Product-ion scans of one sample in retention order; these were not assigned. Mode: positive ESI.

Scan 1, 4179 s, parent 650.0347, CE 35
255.1799:25 271.2161:61 313.3526:19 442.0583:44 479.1914:22 485.9192:15 518.3604:21 519.1389:56 543.0467:24 579.4972:37 595.9365:14 617.3046:15 631.1604:100 632.2003:45

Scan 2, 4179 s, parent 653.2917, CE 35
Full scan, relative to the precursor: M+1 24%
270.9881:100 272.1780:62 273.0219:46 351.2676:5 433.0334:8 435.3112:16 441.2064:32 469.2553:9 483.7144:6 519.0019:8 520.1538:25 521.0955:79 567.2748:5 635.3200:30

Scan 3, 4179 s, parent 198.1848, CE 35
68.9656:48 71.8956:21 80.9833:44 82.8889:94 93.0069:49 95.0374:55 96.8860:100 99.9928:30 106.9540:55 111.0146:40 114.0292:38 121.0175:52 128.1635:30 180.0989:26

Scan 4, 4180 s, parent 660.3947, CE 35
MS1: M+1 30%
311.2411:8 324.1913:16 445.2820:14 463.2944:19 510.4151:18 526.3243:10 531.5524:11 585.5081:23 586.2534:12 600.2900:17 607.2649:100 618.8781:24 642.0372:39 643.1550:16

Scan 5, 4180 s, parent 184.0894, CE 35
123.9283:6 130.0229:6 137.9264:6 141.9367:5 142.9847:11 147.9007:42 156.0401:4 166.0443:100

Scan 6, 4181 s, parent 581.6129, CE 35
277.1234:29 287.0391:29 296.8550:51 397.3126:30 417.1056:30 500.4645:31 507.2608:30 521.3069:49 522.9070:54 545.3999:61 546.0325:53 563.2873:100 564.2294:64 569.7664:40

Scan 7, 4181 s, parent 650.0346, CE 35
258.0013:24 304.2916:25 409.3546:21 431.2820:20 475.5130:33 538.3211:23 573.4566:24 588.2858:24 605.2754:33 613.2473:31 617.1878:36 618.2072:42 631.2451:100 632.3592:40

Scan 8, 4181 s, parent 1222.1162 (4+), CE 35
778.1063:9 870.1582:8 878.0289:14 889.7778:19 908.0046:9 978.3126:7 990.0062:51 1059.3564:7 1089.8445:100 1091.0806:9 1118.0906:9 1194.3037:9 1484.7350:14 1491.1642:25

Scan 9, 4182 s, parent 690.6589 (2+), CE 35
312.2788:40 359.4666:47 385.2256:80 402.2675:100 423.2391:37 477.3895:58 500.4139:41 556.3801:43 589.7250:50 604.5742:51 645.9422:60 649.2247:65 672.3518:89 674.2935:47

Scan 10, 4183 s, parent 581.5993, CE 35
286.9174:27 338.8706:22 381.2021:19 383.1842:27 397.2856:20 419.4540:20 437.4457:32 525.5350:23 527.3223:24 544.9937:30 545.9973:32 549.1738:31 563.3904:100 564.3355:26

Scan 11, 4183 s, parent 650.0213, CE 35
251.1809:67 271.0802:55 373.3861:58 475.0876:94 508.4158:90 533.3084:79 553.8771:63 573.2129:93 575.4579:58 612.9625:55 614.4185:64 618.3135:51 631.3361:100 633.1985:50

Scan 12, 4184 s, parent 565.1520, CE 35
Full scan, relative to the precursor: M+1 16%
271.1359:100 433.0900:42 547.1874:9

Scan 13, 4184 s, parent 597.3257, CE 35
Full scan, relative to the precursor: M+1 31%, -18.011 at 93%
257.1752:18 283.9369:14 424.4595:20 526.6168:16 531.5350:27 549.4307:20 552.1661:30 552.9802:18 554.3347:17 556.2106:25 562.0355:26 570.2884:15 580.3356:100 580.9902:48

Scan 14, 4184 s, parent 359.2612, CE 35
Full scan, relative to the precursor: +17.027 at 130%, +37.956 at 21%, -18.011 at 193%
105.9660:12 152.8992:6 245.1697:3 296.2046:4 312.8692:8 315.3911:5 323.2430:14 337.0602:5 341.3856:100

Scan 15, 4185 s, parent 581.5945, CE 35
205.2063:24 269.0609:43 327.3173:24 333.2385:26 369.4265:35 395.3071:24 447.5255:28 481.4607:24 520.9675:28 535.2506:36 537.2589:35 545.3197:100 546.1184:93 563.3305:94

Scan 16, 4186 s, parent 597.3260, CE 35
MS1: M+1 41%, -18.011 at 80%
258.1271:22 266.2362:12 350.4341:13 391.0330:13 434.0900:15 437.2728:12 450.3596:17 459.1490:13 466.5310:15 482.5198:20 524.2353:16 556.1387:24 580.2726:100 581.3459:35

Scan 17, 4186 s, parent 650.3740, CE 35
271.1079:100 482.5717:21 519.0793:73 553.6271:23 569.2880:23 578.9386:19 592.1993:28 595.9584:28 609.1974:16 618.4027:16 622.5104:22 631.7703:59 632.4799:59 638.2833:22

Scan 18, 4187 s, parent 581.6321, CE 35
269.2740:12 292.1258:13 321.1207:16 340.1719:26 377.0314:16 417.2460:24 451.1665:14 479.4789:27 493.1436:13 495.7480:13 537.3394:20 545.3165:66 563.3212:100 564.4643:17

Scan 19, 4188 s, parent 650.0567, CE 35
385.3082:36 406.3110:60 447.2639:48 461.2200:49 473.9734:60 495.0592:35 502.0942:42 519.1107:35 567.0812:43 575.5464:68 617.4103:35 621.2721:55 631.4384:100 632.6284:77

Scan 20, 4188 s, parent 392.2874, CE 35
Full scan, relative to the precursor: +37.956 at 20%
149.0362:100 149.9278:36 166.8720:32 260.2741:15 262.0495:16 278.8500:8 280.0955:24 306.0733:9 332.3884:9 356.2586:8 357.2292:10 363.0267:11 374.3185:49 375.2119:22

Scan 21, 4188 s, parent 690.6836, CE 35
301.2515:61 372.9994:48 417.3466:63 432.4388:67 516.2099:67 573.4307:57 603.5839:54 636.2884:46 637.1848:69 645.2999:46 646.3246:67 647.1076:69 672.0396:97 673.2244:100

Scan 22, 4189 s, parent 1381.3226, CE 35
920.7074:34 991.7284:28 1094.1079:15 1218.2158:51 1250.6851:21 1283.4495:41 1348.3706:100

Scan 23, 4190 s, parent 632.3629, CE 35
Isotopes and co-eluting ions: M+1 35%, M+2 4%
417.3870:18 435.3036:87 579.3334:100 597.3012:5

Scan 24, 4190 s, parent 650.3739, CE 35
271.0626:43 272.2235:25 396.1099:20 412.1659:30 432.9518:38 515.9601:67 519.0574:53 529.3284:36 568.2939:22 579.5978:28 580.4149:21 601.6480:25 629.5274:20 632.2976:100

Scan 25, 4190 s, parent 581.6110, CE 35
341.2114:19 417.3629:15 437.2327:14 450.9970:20 467.2783:17 484.3071:16 500.2296:14 503.5114:17 525.3450:14 537.3344:14 545.3791:36 546.1251:34 563.3699:100 564.2881:31

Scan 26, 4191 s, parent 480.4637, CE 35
299.2160:6 377.4554:3 422.1367:3 423.3272:5 444.0160:4 444.8326:9 462.1784:14 463.0569:100

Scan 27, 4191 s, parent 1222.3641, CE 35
746.1674:5 766.3210:12 767.1992:6 778.0765:9 847.4583:5 877.8878:16 890.0510:32 970.1847:7 978.1442:28 979.0487:7 990.0708:74 1089.9900:100 1091.1643:26 1164.5432:8

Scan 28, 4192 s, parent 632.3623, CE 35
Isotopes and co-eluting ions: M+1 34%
417.2823:11 435.2719:100 561.3486:3 579.2386:92 597.1030:5 614.3384:3

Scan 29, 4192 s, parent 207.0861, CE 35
68.9842:5 88.9803:21 110.8501:11 129.0165:24 133.0444:40 145.0632:27 146.8913:21 151.0539:77 161.0845:6 163.0505:5 176.0563:10 177.0770:9 179.1391:9 189.0952:100

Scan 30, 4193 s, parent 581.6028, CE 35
335.1294:21 395.4866:26 405.7487:17 423.3231:20 435.4248:27 437.2132:27 451.2144:24 479.2174:17 493.4003:32 503.2618:23 521.1848:29 524.1666:17 545.2663:27 563.3410:100

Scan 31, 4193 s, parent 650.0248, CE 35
271.1133:45 287.3021:38 401.1936:40 447.2413:46 463.5668:36 475.2032:37 477.2904:31 517.5283:30 561.0371:31 589.4166:34 590.4915:53 616.9177:71 617.8359:100 631.1354:94

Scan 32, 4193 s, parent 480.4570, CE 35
237.0485:5 263.1982:4 286.0833:4 308.0050:7 311.9280:7 359.0536:5 368.3781:5 390.9062:6 423.2950:6 429.0918:4 436.2863:5 440.1486:5 444.8274:7 463.1971:100

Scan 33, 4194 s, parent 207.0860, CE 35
69.0136:5 89.0217:15 111.0225:8 129.0178:22 132.9055:39 144.9906:22 146.8897:24 149.0515:5 150.9851:65 160.9990:5 176.0652:8 177.0384:8 178.9696:11 188.9712:100

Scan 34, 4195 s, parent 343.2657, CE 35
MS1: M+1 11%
307.1794:4 325.1720:100

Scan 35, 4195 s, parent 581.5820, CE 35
269.2435:19 287.0872:37 323.3282:14 349.2122:16 353.1313:25 396.2847:17 418.9286:15 437.3905:19 451.1521:14 493.4760:21 521.2549:21 545.2339:33 563.2601:100 564.1302:28

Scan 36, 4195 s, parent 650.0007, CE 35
271.2707:38 272.0954:45 326.9554:26 328.8156:19 441.3555:18 451.1725:16 574.3748:18 591.3814:18 593.3586:28 605.3370:43 614.0617:19 630.4808:26 631.3146:100 632.2236:36

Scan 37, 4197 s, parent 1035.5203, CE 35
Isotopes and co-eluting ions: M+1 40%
415.3805:3 461.4553:4 772.7529:4 792.6278:5 905.6205:4 999.3195:4 1017.3591:100

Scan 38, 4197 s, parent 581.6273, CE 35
287.1435:17 288.1030:12 323.2864:17 337.3110:12 417.0352:13 463.1097:11 492.9332:14 521.3512:20 532.4184:15 540.3598:11 545.5012:34 546.3875:13 563.3650:100 564.3449:14

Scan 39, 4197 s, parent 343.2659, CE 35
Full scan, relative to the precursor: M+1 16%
307.1563:4 324.7285:10 325.3702:100

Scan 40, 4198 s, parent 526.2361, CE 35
152.9462:11 194.9916:15 198.0540:18 254.9152:23 296.1008:17 403.3337:17 427.6578:21 438.1833:51 480.7130:17 491.0120:22 492.9905:10 496.2134:12 508.0383:100 512.5847:15

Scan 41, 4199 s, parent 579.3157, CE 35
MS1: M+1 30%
241.1099:15 267.2642:34 269.1827:16 311.1709:24 339.2556:30 349.0691:19 367.1937:55 377.1974:18 395.3394:45 435.3306:60 451.2847:14 525.3826:20 543.1677:57 561.3630:100

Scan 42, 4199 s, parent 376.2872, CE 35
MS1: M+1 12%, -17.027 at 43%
173.0186:23 206.1793:21 236.1848:12 245.2803:14 294.2747:19 312.7335:15 331.2829:19 333.3845:28 340.3059:31 341.1992:29 358.2669:100 359.1241:57 360.7484:23 367.2851:17

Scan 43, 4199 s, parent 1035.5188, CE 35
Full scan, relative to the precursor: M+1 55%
311.2091:8 797.3544:3 855.3081:6 887.4020:4 941.3281:4 999.2743:17 1016.7244:10 1017.3398:100

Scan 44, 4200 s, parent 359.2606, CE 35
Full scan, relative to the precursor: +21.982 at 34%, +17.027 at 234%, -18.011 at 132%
106.0046:5 296.3448:6 315.2430:4 340.3848:100 341.3098:79

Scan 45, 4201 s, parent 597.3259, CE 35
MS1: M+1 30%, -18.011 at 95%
267.3148:10 311.2456:10 353.3026:10 395.3780:9 397.0709:12 409.0667:9 432.9861:37 435.3389:16 451.1792:14 467.2530:11 509.0964:12 539.4708:10 553.0971:19 579.1825:100

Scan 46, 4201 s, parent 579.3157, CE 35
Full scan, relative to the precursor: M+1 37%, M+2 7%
257.0570:19 267.0919:25 269.0681:28 311.0894:22 321.2078:22 339.1656:39 367.2440:49 395.3516:55 435.2900:62 487.2151:23 501.3196:17 505.4597:23 543.2977:48 561.3469:100

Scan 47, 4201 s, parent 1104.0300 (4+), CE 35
811.3574:14 941.4736:14 1033.4999:18 1070.0269:100 1070.9082:14 1085.0190:11 1155.7581:39 1204.9963:18 1228.4365:10 1234.4512:34 1376.6345:23 1377.3981:13 1408.9872:12 1426.6898:13

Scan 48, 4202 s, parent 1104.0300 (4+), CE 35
811.3931:70 941.4357:57 1069.8757:90 1084.3311:55 1155.5989:78 1205.1895:35 1234.4628:37 1321.9221:36 1352.3300:45 1366.8839:31 1376.6311:100 1409.5219:67 1426.4235:26 1806.2867:31

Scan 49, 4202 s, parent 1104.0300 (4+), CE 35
1033.4858:27 1070.3297:100 1080.8291:17 1117.7113:20 1155.9150:24 1205.1890:54 1234.4963:15 1235.2052:20 1352.1647:14 1371.4761:14 1377.3698:57 1378.1553:25 1409.5016:51 1426.9100:64

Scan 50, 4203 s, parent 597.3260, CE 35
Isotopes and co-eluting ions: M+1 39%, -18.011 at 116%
267.0610:17 311.3611:16 323.2210:14 353.3566:18 385.3483:22 411.3364:22 425.3781:22 433.1203:41 435.3231:29 507.4114:12 552.9476:14 561.2635:21 578.8934:15 579.5464:100

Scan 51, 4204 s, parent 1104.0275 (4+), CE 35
941.1868:61 1069.7808:100 1070.5479:49 1117.7275:38 1155.5137:38 1204.6879:64 1228.1840:18 1234.6768:23 1266.8688:23 1327.7213:48 1371.2684:30 1377.1040:69 1408.6364:39 1426.4586:34

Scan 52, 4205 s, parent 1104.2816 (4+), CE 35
1032.9729:22 1070.2224:100 1155.8749:20 1204.9618:13 1234.0345:23 1234.8767:14 1328.1244:18 1377.0026:32 1377.8107:13 1408.5272:10 1409.2533:18 1420.5050:9 1426.5599:46 1590.3057:15

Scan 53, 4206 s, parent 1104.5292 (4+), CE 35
1033.6384:14 1070.3439:100 1084.5535:9 1117.9987:9 1155.7084:24 1156.4574:10 1205.2219:19 1234.5773:19 1327.8065:11 1376.8334:13 1377.4447:44 1409.3162:31 1426.9547:21 1626.7056:11

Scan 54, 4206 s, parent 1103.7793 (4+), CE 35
941.3456:39 1032.9221:10 1070.0145:100 1117.4495:28 1155.0439:22 1155.6694:17 1204.3942:32 1205.0859:12 1376.0038:21 1376.7113:84 1408.4542:69 1426.5560:11 1590.3839:12 1731.1487:12

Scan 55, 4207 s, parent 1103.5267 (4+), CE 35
810.9535:41 941.3418:83 973.4369:42 988.9170:40 1069.5939:55 1155.0880:82 1204.5281:33 1234.0413:28 1326.9650:35 1337.6361:30 1376.1429:62 1408.5439:100 1850.4965:42 1989.7955:26

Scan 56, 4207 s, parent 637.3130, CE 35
314.9859:3 359.1485:11 403.1886:3 425.2463:100 453.2078:43 489.1793:3 507.1837:13 561.3499:3

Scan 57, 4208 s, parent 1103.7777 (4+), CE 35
811.3351:19 1032.7543:30 1069.6758:100 1070.7852:17 1085.2163:14 1117.1812:25 1117.8167:11 1204.6598:38 1233.6113:13 1327.3300:36 1367.1744:12 1376.5927:41 1425.8698:35 1807.0510:13

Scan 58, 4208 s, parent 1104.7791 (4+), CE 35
1033.5647:60 1070.4456:100 1117.8831:7 1156.0042:40 1205.4980:16 1206.2646:7 1234.9028:35 1296.1213:11 1328.3588:27 1352.4141:11 1368.1637:11 1377.6891:51 1409.5985:27 1427.0312:21

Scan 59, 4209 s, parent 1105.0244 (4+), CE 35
1033.7444:22 1060.9351:10 1070.6228:100 1071.7827:13 1085.3091:10 1118.0209:13 1156.2878:23 1156.9155:14 1235.2661:22 1328.3738:23 1377.5377:26 1378.1664:54 1409.8492:23 1427.3688:26

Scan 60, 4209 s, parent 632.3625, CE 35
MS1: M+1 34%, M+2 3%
418.3796:10 435.2259:21 436.2938:73 579.6746:13 580.2852:100 597.2478:3 598.0023:6 615.4056:6

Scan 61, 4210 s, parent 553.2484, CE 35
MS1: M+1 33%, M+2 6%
405.1637:100 423.0954:10 477.1783:8

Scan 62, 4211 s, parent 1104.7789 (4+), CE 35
1033.5762:26 1060.7185:8 1070.4211:100 1118.1578:23 1156.1368:30 1205.5176:10 1234.7683:22 1328.3138:29 1352.7687:7 1377.2478:12 1378.0133:42 1409.3981:14 1410.4053:7 1426.8967:14

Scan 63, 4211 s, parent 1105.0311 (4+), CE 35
1033.7334:26 1070.8413:100 1085.5391:10 1118.2970:13 1156.5278:62 1205.7443:37 1235.1730:39 1236.1273:9 1296.2388:8 1328.7098:29 1352.8766:15 1378.0983:79 1409.9323:37 1427.2533:27

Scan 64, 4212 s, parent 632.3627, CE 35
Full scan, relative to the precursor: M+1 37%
412.5077:3 417.2890:6 418.2992:14 435.3578:22 436.4243:64 559.3828:3 580.3482:100 597.4064:4 615.3295:7 624.2711:4

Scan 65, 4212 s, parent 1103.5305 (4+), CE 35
811.3833:44 941.4999:100 1032.6285:77 1070.1583:59 1084.1459:60 1117.2153:41 1154.8676:56 1233.9303:52 1327.3363:74 1363.7936:65 1376.2235:84 1381.6094:33 1408.1986:54 1425.6042:45

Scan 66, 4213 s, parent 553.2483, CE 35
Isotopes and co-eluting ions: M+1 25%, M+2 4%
405.2050:100 406.2409:47 423.0442:13 424.1281:4 477.1539:7 478.2349:5

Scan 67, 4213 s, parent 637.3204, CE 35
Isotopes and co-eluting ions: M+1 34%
359.2477:3 425.2327:100 426.2011:5 453.2929:52 507.0772:5 619.1619:3

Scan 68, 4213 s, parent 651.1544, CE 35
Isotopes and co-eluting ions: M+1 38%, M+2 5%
271.0588:89 272.0885:100 403.1047:3 433.0868:3 434.1694:5 502.0458:4 519.0339:25 520.0703:100 521.2689:6 522.3915:4 565.2507:5 566.0005:5 633.5102:6

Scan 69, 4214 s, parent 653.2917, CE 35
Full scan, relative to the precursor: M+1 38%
271.0941:100 272.0999:83 273.1238:51 383.7898:6 441.2010:42 469.2817:21 476.7004:6 519.0196:20 520.0989:26 521.2005:62 553.4092:11 563.0237:11 566.8659:8 635.1833:22

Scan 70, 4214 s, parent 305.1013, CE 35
202.9496:100 286.2748:7 287.1289:4

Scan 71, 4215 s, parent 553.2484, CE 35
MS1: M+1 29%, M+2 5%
405.2043:100 406.2240:41 423.0233:13 424.2076:4 477.2132:7 478.2321:4

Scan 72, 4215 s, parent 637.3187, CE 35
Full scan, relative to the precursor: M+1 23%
425.2095:100 453.2502:52 507.2693:5

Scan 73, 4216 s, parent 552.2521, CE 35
404.2851:100 405.2943:47 422.0944:8 422.9750:5 476.2161:7 477.3242:3

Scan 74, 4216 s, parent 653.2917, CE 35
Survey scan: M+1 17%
271.0962:60 272.0821:32 273.0935:55 370.9748:8 435.0205:7 441.1847:26 519.5141:14 521.0894:100 565.5048:9 566.9200:13 578.5972:8 579.2889:11 593.3270:17 635.4545:15

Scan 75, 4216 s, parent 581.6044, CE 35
287.2502:25 328.9453:18 349.3608:25 395.2078:17 397.4365:19 437.3409:31 453.2853:21 461.6737:20 476.9608:22 493.2900:42 523.2217:27 545.2146:20 563.5532:100 564.5130:27

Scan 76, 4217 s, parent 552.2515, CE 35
404.2192:100 405.3066:56 422.1297:11 423.1178:7 476.1145:6 477.3098:5 534.3173:3

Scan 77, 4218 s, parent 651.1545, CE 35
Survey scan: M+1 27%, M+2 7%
271.0422:91 272.1589:100 312.9735:4 373.3752:7 404.0344:5 434.1108:5 475.9931:4 519.0802:32 520.0723:78 521.1896:12 565.0026:5 566.0991:13 633.3817:4 634.3204:5

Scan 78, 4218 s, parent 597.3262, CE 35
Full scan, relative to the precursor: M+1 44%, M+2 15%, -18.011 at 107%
197.0477:22 209.1630:28 255.1412:47 307.2806:26 320.2675:22 334.3018:31 431.9540:24 434.2570:43 506.8461:39 512.4642:33 523.9664:25 554.0234:51 580.2623:100 581.1513:25

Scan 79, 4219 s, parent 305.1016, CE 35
202.9769:100 286.2851:8 287.2112:4

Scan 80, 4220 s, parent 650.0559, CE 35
255.0975:67 320.3529:31 354.9728:38 373.3066:64 486.1592:46 489.4214:34 516.1646:44 519.4550:77 520.2756:52 589.1837:30 613.9788:29 617.2369:37 631.1516:100 632.3891:32

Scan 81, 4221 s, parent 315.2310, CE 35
170.9640:5 173.1957:8 187.1069:8 203.1555:6 223.1616:6 237.2509:5 255.0901:18 265.2392:36 269.1284:13 271.0222:8 283.1577:100 297.2696:56 298.2131:6 299.9832:7

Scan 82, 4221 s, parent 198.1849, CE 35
69.0215:35 78.9575:26 81.0304:63 82.9734:99 92.9933:50 95.0048:48 96.9558:100 100.1346:26 106.9562:55 110.9478:31 114.0589:35 121.0245:45 128.0847:31 180.1124:35

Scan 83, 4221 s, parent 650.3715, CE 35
271.0479:100 346.3274:24 353.0945:31 435.2217:25 436.4092:59 468.3475:25 503.4026:24 519.2089:75 520.4803:23 529.4443:34 579.1332:33 604.2401:23 632.2571:96 633.3077:56

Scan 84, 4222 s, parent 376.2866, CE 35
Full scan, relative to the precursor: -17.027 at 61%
133.1367:16 195.1655:13 225.9070:18 244.0995:12 270.2038:17 315.7578:12 319.2951:29 330.1049:26 333.0543:12 334.2312:14 340.9348:54 358.1148:42 359.2249:100 362.3415:14

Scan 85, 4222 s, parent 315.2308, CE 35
173.1361:9 186.9749:6 225.1452:6 231.1176:4 255.1232:22 265.2063:32 269.0930:10 271.0139:4 279.0456:5 283.2423:100 287.2581:4 297.0277:96 298.0116:5 300.2435:4

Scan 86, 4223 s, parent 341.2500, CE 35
109.0258:5 120.9956:4 147.0316:3 217.1455:3 247.2735:5 283.1921:12 299.1725:3 305.3109:4 323.1904:100

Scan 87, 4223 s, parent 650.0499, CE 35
270.9663:73 272.0729:17 273.2828:19 369.1796:15 451.4048:29 461.3340:19 473.1870:15 535.6057:33 562.5165:24 603.4887:21 605.3165:22 618.1050:12 631.3212:100 632.4117:42

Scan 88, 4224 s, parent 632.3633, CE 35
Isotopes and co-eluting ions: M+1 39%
417.3688:20 435.3444:85 579.2370:100 596.3013:4 597.2104:9 614.2128:6

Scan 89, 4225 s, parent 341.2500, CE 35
109.0630:4 121.0699:4 247.3089:5 283.1989:13 305.2248:4 313.2838:3 323.2180:100

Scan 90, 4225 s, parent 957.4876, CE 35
673.4190:6 705.3105:11 777.3732:8 795.3688:100 819.3950:5 903.4233:5 921.3349:4

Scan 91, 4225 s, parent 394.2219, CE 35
151.0385:13 159.9837:6 181.1139:11 191.0706:15 254.2011:4 274.0894:6 277.9939:7 300.2505:6 348.3234:17 364.3446:6 373.7291:6 376.1761:62 377.1250:100 385.7556:6

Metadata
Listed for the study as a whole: Petroselinum crispum, blank sample
Instrument: LTQ-FT (Thermo Fisher Scientific)
Sample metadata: treatment: greenhouse grown, 15N labeled; organism: Petroselinum crispum; cultivar: Paramount; tissue: shoot
Dataset: LC-MS analysis of parsley
